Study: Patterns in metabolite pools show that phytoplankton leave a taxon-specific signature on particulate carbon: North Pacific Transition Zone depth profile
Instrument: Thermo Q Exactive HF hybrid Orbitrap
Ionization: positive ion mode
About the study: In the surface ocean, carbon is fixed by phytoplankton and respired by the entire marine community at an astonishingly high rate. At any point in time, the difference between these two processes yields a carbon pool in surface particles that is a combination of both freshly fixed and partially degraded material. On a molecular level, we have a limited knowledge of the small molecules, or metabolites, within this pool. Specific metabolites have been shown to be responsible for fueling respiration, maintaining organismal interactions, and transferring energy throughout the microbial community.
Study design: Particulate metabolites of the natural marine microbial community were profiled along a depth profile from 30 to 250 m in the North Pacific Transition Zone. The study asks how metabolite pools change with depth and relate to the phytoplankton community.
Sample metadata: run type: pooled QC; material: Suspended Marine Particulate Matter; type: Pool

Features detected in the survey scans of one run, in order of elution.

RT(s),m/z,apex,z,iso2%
743,395.161,5.4e4,-,-
743,262.051,3.9e4,-,-
743,165.009,9.4e4,-,-
743,417.143,3.8e4,-,-
743,152.071,2.9e4,-,-
744,373.094,1.5e5,-,-
744,281.012,5.5e4,-,-
744,398.041,4.4e4,-,-
744,228.037,4.1e4,-,-
744,202.108,3.3e4,-,-
744,288.290,2.6e4,-,-
745,185.077,1.5e5,-,-
745,63.058,6.8e4,-,-
745,285.030,6.6e4,-,-
745,414.989,6.3e4,-,-
745,110.060,6.2e4,-,-
745,275.143,3.5e4,-,-
745,128.107,3.2e4,-,-
745,336.181,2.9e4,-,-
745,546.181,2.8e4,-,-
745,223.097,2.5e4,-,-
746,336.096,8.5e4,-,-
746,155.118,2.9e4,-,-
746,239.128,2.8e4,-,-
747,444.271,1.0e5,1,-
747,341.051,9.9e4,-,-
747,167.007,4.6e4,-,-
747,181.026,3.6e4,-,-
747,150.113,2.8e4,-,-
747,113.035,2.8e4,-,-
747,102.034,2.6e4,-,-
748,167.093,6.2e4,-,-
748,373.962,3.2e4,-,-
748,137.082,3.1e4,-,-
748,170.092,2.8e4,-,-
749,363.033,7.6e4,-,-
749,129.077,4.1e4,-,-
749,119.069,3.1e4,-,-
749,552.139,3.0e4,-,-
749,153.114,2.8e4,-,-
